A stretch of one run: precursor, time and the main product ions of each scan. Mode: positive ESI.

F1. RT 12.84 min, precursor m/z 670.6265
105.0681 4
137.1434 3
144.0792 10
163.0742 3
231.9402 3
388.3466 4
434.3777 3
450.4148 5
524.5193 9
527.5313 4
540.5429 3
598.4897 4
600.5136 3
601.5253 4
627.4723 3
630.5277 3
666.5887 3
667.5925 19
668.4028 4
668.5047 44
668.6036 47
670.6166 100

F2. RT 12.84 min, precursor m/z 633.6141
105.0691 25
118.0647 5
160.0737 4
262.2495 6
263.2566 3
290.2862 3
440.4225 4
530.4653 4
540.4722 3
560.5107 5
561.5046 3
566.4734 3
617.5320 3
618.6139 3
629.5873 7
630.5944 88
631.4605 9
631.5944 100
633.6078 63

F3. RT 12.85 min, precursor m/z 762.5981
146.1160 14
228.1847 9
288.1261 7
306.1318 8
352.1403 7
448.3381 7
474.3184 9
538.3406 13
604.4522 10
650.4552 15
651.4694 12
685.5993 7
758.6055 8
758.6611 17
759.4615 7
759.5636 15
759.6553 27
759.6959 29
760.5092 15
760.6599 51
760.6746 27
762.5888 100

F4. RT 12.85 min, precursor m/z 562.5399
105.0694 14
136.0629 10
142.9365 6
282.2849 7
311.2581 15
320.3266 7
409.4427 27
410.4401 14
431.4317 6
450.4145 11
496.4817 14
514.5063 6
544.5530 7
546.4861 8
547.4738 15
559.3885 7
559.5002 15
559.5884 20
560.3815 9
560.5154 69
560.5934 20
562.5322 100

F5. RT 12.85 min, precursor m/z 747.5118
122.0970 6
205.0863 14
223.0973 8
233.0815 8
251.0927 65
252.0939 9
269.1032 12
311.2555 4
463.2311 5
495.2929 13
575.3541 11
576.3560 7
632.4150 5
635.3771 10
636.3790 6
687.4810 16
688.4894 5
744.5374 15
744.6840 6
745.5444 7
745.6497 5
747.5026 100

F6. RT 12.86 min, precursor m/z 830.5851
108.0802 4
242.1513 6
260.1650 4
277.1029 5
295.1188 5
306.1650 4
317.1621 4
334.1671 14
335.1742 6
607.3356 5
658.4247 10
659.4561 5
718.4510 6
719.4690 8
770.5549 11
771.5543 11
826.7247 4
827.7179 4
828.5620 16
828.6927 7
828.7540 6
830.5736 100

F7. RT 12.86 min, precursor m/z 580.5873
105.0726 4
109.1055 3
136.1114 3
145.1028 3
251.2329 3
256.1543 4
268.2655 3
275.2717 3
282.2831 2
507.4712 3
508.4800 3
510.3479 3
510.5029 10
511.5066 3
512.5221 6
514.5391 3
519.2144 3
577.5488 10
578.4286 3
578.5030 6
578.5646 22
580.5802 100

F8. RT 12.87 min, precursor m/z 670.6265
105.0718 6
108.8439 4
144.0817 11
160.0782 5
264.2682 4
319.2730 4
443.3440 4
524.5253 4
526.5275 4
528.5298 4
552.6251 4
566.5690 4
598.5756 4
601.5194 5
625.6411 4
666.5064 4
666.6014 10
667.5940 45
668.3516 5
668.5048 42
668.6056 62
670.6226 100

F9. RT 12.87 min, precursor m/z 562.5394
105.0687 11
136.0650 7
250.2587 8
296.3287 7
310.3167 8
311.2567 17
340.3009 7
409.4407 12
410.4395 11
492.4455 9
496.4880 10
514.5042 7
515.5046 7
516.5182 6
547.4808 9
559.3844 9
559.5077 10
559.5516 14
559.5947 21
560.5171 56
560.5981 14
562.5321 100

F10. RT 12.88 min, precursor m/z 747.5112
205.0865 15
223.0961 6
233.0809 15
251.0928 72
252.0953 9
269.1026 27
270.1053 6
463.2330 7
495.2923 11
575.3565 16
576.3582 6
635.3766 9
684.5192 5
687.4814 14
688.4866 9
744.5399 15
744.6898 6
745.5427 9
745.6447 6
745.6660 5
745.6896 5
747.5043 100

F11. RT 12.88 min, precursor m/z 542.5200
198.2238 4
225.1703 3
254.2809 5
266.2841 13
267.2845 5
284.2952 23
285.2952 5
337.1298 5
426.4095 4
428.4333 7
470.4716 13
471.4814 4
506.4978 5
523.3021 4
524.5027 25
525.5111 13
526.5071 4
526.5403 5
539.2828 4
539.5380 14
540.5508 100
542.5151 37

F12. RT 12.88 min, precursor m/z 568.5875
105.0712 3
107.0850 3
111.1179 3
136.0624 8
145.0995 4
147.1220 3
159.1184 3
193.1031 3
287.2432 10
288.2483 3
311.2602 4
452.4232 4
478.3929 4
480.4186 4
496.4858 5
498.5006 5
500.5186 3
552.5085 4
565.5535 12
566.4889 18
566.5665 79
568.5817 100

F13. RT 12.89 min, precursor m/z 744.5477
205.0860 32
223.0974 14
233.0822 31
251.0928 100
252.0952 16
269.1033 79
270.1099 10
308.1523 18
381.2270 12
403.2116 10
463.2296 15
572.3909 12
575.3555 29
630.3881 11
635.3760 16
684.5178 16
687.4805 31
740.6672 15
741.6705 18
742.5228 56
742.6805 25
744.5385 89

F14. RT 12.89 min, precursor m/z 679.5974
105.0699 9
144.0812 8
160.0794 5
325.1236 4
454.4458 4
477.7650 3
482.4825 4
534.5057 4
538.5382 9
540.5604 5
574.5018 7
575.5044 4
597.2671 5
609.5811 3
613.5052 5
658.6072 3
675.5941 5
676.5611 29
677.4700 5
677.5609 31
677.6293 27
679.5917 100

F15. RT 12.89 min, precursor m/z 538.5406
258.2458 6
266.2808 7
281.2924 6
282.2789 24
283.2852 14
284.2957 12
294.3080 5
299.3100 6
300.2658 5
443.4355 9
444.4337 6
468.4576 9
469.4514 6
470.4680 8
506.4915 7
519.5328 5
520.5378 6
524.5035 26
535.4750 8
536.4780 15
536.5149 27
538.5363 100

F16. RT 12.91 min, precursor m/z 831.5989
108.0813 7
259.0985 6
277.1063 11
288.1589 6
295.1198 10
296.1268 5
306.1696 5
307.1696 5
316.1519 4
334.1678 7
599.4083 4
719.4695 9
752.6740 5
754.6953 9
755.6871 4
770.5562 7
827.7241 4
828.5695 7
828.6973 8
829.5744 13
829.6901 7
831.5925 100

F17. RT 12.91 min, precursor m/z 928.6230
122.0977 10
287.0890 4
305.1056 6
308.1629 7
323.1108 7
326.1779 14
328.1933 4
344.1874 9
354.1707 9
372.1777 17
390.1909 11
391.1949 8
408.1902 4
565.2822 6
573.2106 4
808.5629 4
868.5876 12
869.6035 7
925.6084 5
925.6539 7
926.6756 9
928.6127 100

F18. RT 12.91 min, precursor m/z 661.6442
105.0697 19
159.1167 4
160.0708 4
161.0795 4
246.2201 4
251.0910 8
269.1014 12
290.1480 4
308.1425 6
489.3172 6
538.5391 4
545.5203 5
560.5142 4
642.6243 5
643.6204 7
657.6261 5
658.4754 7
658.6003 38
659.4301 9
659.4785 8
659.6094 43
661.6370 100

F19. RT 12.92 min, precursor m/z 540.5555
149.1333 6
203.1738 4
238.2538 6
266.2847 11
284.2978 6
285.3058 6
320.2895 5
426.4084 10
459.4682 4
468.4532 7
470.4675 17
471.4706 8
472.4827 5
506.4948 5
520.5368 4
521.5493 6
524.5057 15
525.5067 4
537.4756 20
538.4744 10
538.5339 61
540.5500 100

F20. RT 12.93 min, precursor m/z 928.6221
122.0983 6
298.1807 7
305.1035 5
310.1807 7
323.1124 12
326.1746 6
344.1815 6
354.1722 5
372.1797 18
390.1885 20
391.1935 7
560.5268 5
565.2751 8
809.5831 5
816.4724 5
868.5861 15
869.5969 8
870.6090 6
924.7501 5
925.5870 6
926.6676 13
928.6101 100

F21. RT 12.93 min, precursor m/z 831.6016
231.1088 9
259.0961 7
277.1093 21
295.1181 22
314.1398 7
334.1649 6
355.0690 8
657.6069 7
719.4752 14
721.4761 6
754.6848 16
755.6830 13
756.6794 7
770.5350 17
774.5184 6
775.5422 6
828.5708 12
828.6602 10
828.7098 9
829.5861 34
829.7117 14
831.5897 100

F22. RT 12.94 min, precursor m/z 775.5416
146.1177 8
160.0767 8
280.1765 7
308.1176 8
383.3237 8
495.2910 10
496.2927 8
502.4749 7
521.3123 10
663.4113 11
664.4244 10
670.5803 7
771.6829 17
772.4863 7
772.6089 25
772.6888 34
773.4062 7
773.4761 8
773.5955 16
773.6550 24
773.6996 30
775.5316 100

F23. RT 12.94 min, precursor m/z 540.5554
179.2218 4
252.2729 3
266.2824 5
282.2769 8
284.2874 3
426.4017 4
427.4269 3
468.4547 4
470.4719 9
516.7108 3
520.5474 3
522.4942 3
524.5005 7
525.5080 3
536.4749 8
537.4748 91
537.5311 9
537.6030 4
538.4048 3
538.4799 26
538.5361 54
540.5484 100

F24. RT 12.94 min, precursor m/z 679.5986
105.0697 30
137.0456 13
144.0837 18
146.1173 20
160.0772 13
169.0765 21
233.1898 13
284.7054 12
538.5319 15
574.4875 15
610.6093 12
613.5052 15
615.5286 12
633.5450 17
663.5441 12
675.0182 12
676.4877 16
676.5482 95
676.6304 72
677.4435 50
677.5719 100
677.6420 44

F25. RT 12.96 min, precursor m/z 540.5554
156.0830 4
165.1636 5
282.2762 5
294.3175 4
304.3036 3
428.4276 5
459.4487 3
468.4581 10
470.4711 6
472.4849 4
474.4744 3
477.4617 4
524.5041 8
525.5178 3
536.4714 13
537.4779 100
538.3689 5
538.4781 39
538.5338 47
540.5499 61

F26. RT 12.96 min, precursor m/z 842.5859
118.1247 6
122.0963 7
123.0932 6
272.1657 7
273.1540 7
300.1585 7
309.1320 6
318.1685 8
328.1576 11
346.1660 13
347.1667 10
670.4291 7
723.5551 6
731.4865 8
782.5476 18
784.5816 6
838.6965 5
839.6145 5
839.7151 7
840.6915 11
840.7246 6
842.5743 100

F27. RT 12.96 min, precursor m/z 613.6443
105.0698 12
237.1150 6
287.1808 5
359.3441 4
362.2869 5
441.4353 5
462.0331 4
468.4290 5
512.5175 7
525.3726 5
539.5382 5
544.4561 5
546.4639 22
547.4645 7
558.5000 6
609.6105 5
610.5309 18
610.6161 62
611.2142 5
611.5397 12
611.6240 77
613.6371 100

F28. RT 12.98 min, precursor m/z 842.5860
254.1586 5
282.1477 8
283.1623 5
300.1591 5
318.1721 6
319.1756 6
346.1657 32
347.1691 7
364.1742 5
587.3661 7
670.4307 10
722.5344 6
731.4656 6
782.5592 14
783.5613 8
784.5734 4
839.4959 5
839.5953 8
839.7409 4
840.6656 7
840.7091 8
842.5786 100

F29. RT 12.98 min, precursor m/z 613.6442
105.0695 12
121.9461 4
160.0761 5
271.1182 5
312.1367 4
512.5231 4
525.3837 4
541.5436 4
542.4496 7
544.4554 12
546.4675 19
547.4734 7
570.5284 5
572.3873 4
582.5190 5
609.6215 6
610.5394 6
610.6253 33
611.2709 7
611.5457 13
611.6287 100
613.6420 67

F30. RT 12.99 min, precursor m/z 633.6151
105.0695 7
122.0962 16
123.0954 6
560.5209 5
562.5325 3
629.5838 6
630.5980 100
631.4499 4
631.6014 54
633.6078 29

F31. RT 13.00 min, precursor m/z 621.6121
105.0692 4
167.1468 4
193.1578 4
532.4230 4
548.4833 5
604.6093 4
618.5857 29
619.4440 3
619.5942 100
621.6092 55

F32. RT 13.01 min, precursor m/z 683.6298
144.0811 9
225.0736 9
263.2076 8
355.2100 7
512.4803 7
538.5436 10
540.5579 14
544.5288 7
580.5623 7
596.5125 6
608.8354 6
612.5092 8
615.5202 6
621.3748 5
638.5892 4
679.5907 10
679.6786 7
680.4473 5
680.5982 36
681.1935 8
681.6136 100
683.6296 93

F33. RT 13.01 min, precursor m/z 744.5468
109.0760 16
122.0965 12
187.0835 16
205.0848 13
233.0834 24
251.0920 100
252.0992 16
269.1020 25
381.2237 13
475.1921 11
572.3998 18
576.3659 11
632.4202 26
633.4383 11
645.5784 12
688.4986 11
740.6810 32
741.5439 11
741.6707 46
742.5381 14
742.6795 67
744.5451 93

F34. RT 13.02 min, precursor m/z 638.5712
105.0712 6
106.0708 3
151.0716 7
161.0595 14
179.0689 10
180.0775 4
197.0802 5
207.0649 8
208.0686 4
225.0765 51
226.0790 8
243.0860 18
264.1230 7
282.1345 4
355.2099 15
467.3377 11
572.4841 4
635.5394 22
635.6194 17
636.5509 100
636.6313 19
638.5641 49

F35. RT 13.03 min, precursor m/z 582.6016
133.1012 4
161.0603 3
179.0711 6
193.1573 3
225.0755 11
303.3229 4
356.2101 5
492.3407 4
509.4992 3
510.4992 8
511.4989 5
512.5200 6
513.5201 8
514.4612 4
537.4797 4
561.5547 4
579.5092 5
579.5614 10
580.2673 5
580.5822 89
581.0395 4
582.5959 100

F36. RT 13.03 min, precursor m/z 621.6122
105.0697 5
167.1402 3
209.1296 3
548.4777 3
552.5480 5
617.5803 4
618.5844 42
618.6938 3
619.4091 4
619.5916 100
619.6776 4
621.6058 53

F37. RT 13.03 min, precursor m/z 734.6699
100.0776 8
160.0764 7
200.1546 7
207.0671 8
218.1173 7
225.0746 9
279.1323 7
338.1588 5
355.3480 6
398.3707 5
467.3453 9
575.4229 6
580.4656 5
690.5904 6
730.6800 18
731.3937 7
731.6010 7
731.6576 21
732.5170 6
732.5852 13
732.6479 48
734.6599 100

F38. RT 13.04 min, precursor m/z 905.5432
111.1153 8
146.1151 10
432.2009 8
461.3070 11
567.2181 71
568.2150 25
569.2180 14
570.2186 18
626.2242 67
627.2339 71
628.2343 24
629.2366 19
630.2471 13
845.5247 9
847.6472 9
848.6302 12
849.6547 9
867.5256 9
901.7110 12
903.6283 9
903.6978 8
905.5320 100

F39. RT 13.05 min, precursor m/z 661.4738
105.0700 3
161.0600 6
179.0712 8
189.0555 3
207.0650 11
208.0686 2
225.0768 36
226.0800 3
377.1939 6
437.2154 4
489.3175 21
490.3217 6
546.3738 2
549.3380 10
550.3435 4
601.4441 22
602.4456 6
658.5009 8
658.6149 5
659.5037 4
659.6209 5
661.4661 100

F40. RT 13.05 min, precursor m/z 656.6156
105.0689 9
133.0639 10
161.0597 13
179.0714 12
189.0547 15
197.0795 6
207.0656 25
225.0760 58
226.0812 7
243.0829 8
355.2114 11
356.2094 7
377.1910 12
467.3367 14
468.3432 7
489.3201 24
546.3735 10
549.3370 8
601.4435 19
653.5759 19
654.5942 46
656.6082 100

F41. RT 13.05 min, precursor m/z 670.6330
105.0670 4
134.0990 3
144.0791 5
225.0738 3
256.2309 4
274.1445 5
424.3892 3
452.4185 3
526.5396 3
530.4637 3
566.5681 3
580.5212 4
601.5031 3
602.5271 3
626.9903 3
666.5775 4
667.4651 3
667.5946 22
667.6486 10
668.4900 4
668.6096 39
670.6240 100

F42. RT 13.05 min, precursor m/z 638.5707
105.0677 8
133.0633 4
161.0600 10
179.0702 9
189.0551 7
207.0662 18
218.1178 4
225.0763 48
243.0863 15
264.1240 8
282.1331 8
355.2120 20
356.2201 5
394.2579 4
467.3363 7
532.4874 4
634.6148 4
635.5358 26
635.6199 19
636.5502 100
636.6357 25
638.5645 49

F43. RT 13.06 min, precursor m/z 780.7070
106.0732 5
121.0665 6
122.0928 7
136.1115 5
146.1187 61
147.0807 5
147.1224 9
171.1467 6
274.1511 5
318.0697 5
345.2313 5
388.0934 5
658.6154 6
659.6262 5
776.5476 6
776.6413 7
776.6787 14
777.5345 7
777.6874 19
778.5098 5
778.6825 86
780.7036 100

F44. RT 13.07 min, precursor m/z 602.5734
105.0702 4
530.4725 4
532.4894 8
533.4935 2
534.5010 3
535.5057 2
599.5409 3
599.6223 5
600.4897 2
600.5511 36
600.6215 3
602.5661 100

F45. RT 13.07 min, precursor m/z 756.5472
122.0955 4
246.1494 3
256.1325 5
274.1435 6
292.1546 3
302.1417 6
320.1501 23
321.1520 5
472.2685 5
584.3949 11
585.4017 5
634.6292 4
644.4160 8
645.4146 3
696.5166 9
697.5228 5
698.5172 2
752.6670 9
753.6724 15
754.5698 2
754.6859 44
756.5393 100

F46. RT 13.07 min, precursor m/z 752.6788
246.1481 7
256.1360 11
274.1432 17
292.1534 7
302.1390 15
303.1411 8
320.1502 63
321.1574 10
338.1566 10
472.2662 8
584.3885 32
634.6252 9
635.6370 15
644.4120 18
696.5159 24
697.5250 10
749.5521 16
749.6755 21
749.7379 15
750.5460 12
750.6605 37
752.6712 100

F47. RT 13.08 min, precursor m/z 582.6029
106.0755 3
134.0992 4
145.0992 5
163.1434 4
179.0760 6
328.2701 3
354.2813 14
355.2793 6
366.3801 4
510.5019 10
511.5042 5
512.5205 18
513.5279 8
514.5452 4
515.5217 4
561.4976 5
562.5057 4
579.5737 9
580.4006 5
580.4405 5
580.5818 82
582.5968 100

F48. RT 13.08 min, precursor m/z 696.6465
105.0687 5
144.0843 7
160.0779 6
286.2218 4
325.3220 4
336.2780 4
344.0602 5
419.3411 5
426.3517 4
443.3492 5
474.1954 6
506.4655 4
552.5464 5
689.9019 4
691.5693 4
692.6236 6
692.6720 13
693.4986 4
693.6080 21
694.4537 9
694.6374 43
696.6385 100

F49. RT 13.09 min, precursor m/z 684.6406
105.0688 8
131.0810 4
169.1055 5
225.0688 4
259.2243 4
498.4857 6
539.5314 5
540.5410 5
554.5227 4
589.7106 5
612.3986 4
640.6226 5
641.5495 4
679.8433 5
680.6166 6
680.8944 5
681.4495 4
681.4971 8
681.6052 58
682.4835 7
682.6196 73
684.6373 100

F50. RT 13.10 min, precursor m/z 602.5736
105.0692 4
530.4763 3
531.4725 2
532.4849 4
533.4932 2
535.5011 1
599.5392 2
599.6199 5
600.5500 44
600.6285 3
602.5671 100

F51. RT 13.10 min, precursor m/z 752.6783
246.1492 21
256.1341 12
274.1441 9
292.1568 9
302.1398 15
320.1504 53
321.1511 13
472.2688 14
562.4104 8
584.3909 25
585.3939 8
634.6312 12
644.4150 15
696.5197 27
697.5192 11
748.5504 7
748.6630 10
749.5398 19
749.6794 13
750.5494 7
750.6625 39
752.6685 100

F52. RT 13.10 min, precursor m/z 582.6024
57.0213 4
102.0565 3
105.0748 3
165.0975 3
272.2563 5
298.2736 5
312.2669 4
325.2708 4
354.2804 4
510.5000 15
511.5023 4
512.5201 10
513.5167 6
515.5256 8
524.5110 4
562.4877 4
564.4490 3
579.5077 4
579.5601 7
580.5157 5
580.5822 100
582.5944 84

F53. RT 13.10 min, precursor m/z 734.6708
160.0737 9
201.1256 6
228.1358 6
229.1344 6
256.1343 7
274.1410 10
292.1519 5
302.1370 6
303.1397 5
320.1503 23
450.2903 7
562.4081 7
634.5912 6
730.6697 16
731.4923 6
731.5886 12
731.6722 13
731.7546 9
732.4844 5
732.5367 6
732.6500 40
734.6604 100

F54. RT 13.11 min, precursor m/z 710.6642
58.0032 4
121.0907 3
132.0803 3
160.0782 6
210.1122 4
225.1612 5
250.2497 5
263.2827 4
264.2679 4
428.4431 4
510.5094 5
644.5604 3
706.6204 6
706.6594 12
707.4664 3
707.5228 8
707.6235 14
707.6884 10
707.7720 4
708.5164 5
708.6423 46
710.6577 100

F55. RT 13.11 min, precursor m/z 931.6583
122.0941 10
241.0837 8
288.0921 8
305.1065 17
323.1150 32
324.1140 9
565.2783 15
566.2785 9
593.2896 8
595.2932 25
607.2445 9
654.3084 15
655.3106 41
656.3267 9
657.3054 10
871.6233 10
872.6376 12
873.6176 10
927.8307 9
928.6822 27
929.6729 19
931.6497 100

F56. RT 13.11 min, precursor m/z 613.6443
105.0706 15
177.1622 5
283.2617 4
294.2787 5
338.3021 4
512.5154 4
540.5471 4
543.5527 6
546.4625 12
547.4671 5
548.4912 4
570.5197 5
572.5330 4
594.5603 5
595.5453 5
608.8629 4
610.5388 14
610.6256 87
611.4668 5
611.5464 8
611.6271 100
613.6366 72

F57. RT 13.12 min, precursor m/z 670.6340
105.0712 9
137.0573 7
144.0822 10
177.0898 15
191.0859 7
193.1184 10
209.0723 6
245.2009 7
301.2410 7
443.4541 10
468.4374 8
497.3813 6
552.4717 7
559.4164 6
629.3614 12
650.5728 8
654.6108 7
666.5815 10
666.6512 6
667.5908 34
667.6483 18
668.6042 100

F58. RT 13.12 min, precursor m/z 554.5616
216.1945 6
280.2620 6
353.3672 9
436.4529 8
438.4124 9
472.3749 7
476.4731 7
484.4820 12
492.5085 8
518.3081 7
518.5288 60
519.5347 23
520.5274 7
521.4960 7
536.5394 26
537.4990 6
537.5402 7
551.5331 7
551.6217 6
552.4382 8
552.5486 27
554.5598 100

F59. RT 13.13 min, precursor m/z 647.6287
105.0704 6
142.9393 5
220.1927 4
240.9560 4
250.2509 4
251.2537 4
262.2535 33
263.2551 8
280.2625 8
424.3911 8
426.4132 6
574.4977 5
575.4904 6
576.5140 7
630.6172 34
631.6181 17
632.6155 4
643.5854 5
644.6078 93
645.4949 5
645.6102 100
647.6211 82

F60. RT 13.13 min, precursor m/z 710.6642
106.0711 3
118.0654 2
144.0802 5
160.0770 3
260.1516 2
287.2346 2
429.1504 2
438.2954 2
454.4465 2
566.5579 3
595.4135 2
691.5724 3
706.5084 2
706.6541 7
706.6967 7
707.5261 7
707.6236 12
707.6736 8
708.4188 3
708.5147 2
708.6436 31
710.6566 100

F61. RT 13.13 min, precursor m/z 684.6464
105.0682 7
108.0796 4
253.1635 3
364.2541 3
484.4903 5
524.5269 3
541.5357 4
614.5376 4
615.5381 3
635.4589 4
641.5956 4
649.5012 4
680.5675 7
680.6364 5
681.4736 4
681.5076 6
681.6016 41
682.4065 4
682.4437 5
682.5163 3
682.6192 57
684.6369 100

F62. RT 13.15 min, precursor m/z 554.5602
97.1052 7
282.2793 9
352.3546 9
378.3879 6
392.3840 7
394.3996 7
406.3989 6
437.4450 7
476.5063 7
484.4940 19
492.5132 20
493.5213 9
494.4910 7
518.5303 68
519.5325 26
520.5377 8
536.5374 26
537.5426 14
551.5218 8
551.6345 9
552.5500 47
554.5597 100

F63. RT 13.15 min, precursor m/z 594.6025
136.0614 3
169.0924 3
172.1265 3
177.1614 3
214.1704 3
297.2166 3
311.3152 3
404.3515 4
429.4023 3
476.4093 3
522.5070 4
523.4903 4
524.5224 4
525.5187 5
526.5390 6
548.5150 3
552.5009 3
591.5609 9
592.4356 3
592.5171 10
592.5826 35
594.5970 100

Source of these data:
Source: Cyanobacteria
MS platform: maXis
Preparation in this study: Crude extracts of field-collected cyanobacteria analysed by LC-MS/MS on a Bruker maXis instrument.
Material: field-collected marine cyanobacteria crude extract
Method: maXis LC-MS/MS
Dataset: Marine Cyanobacteria of Panamanian and Red Sea Origin
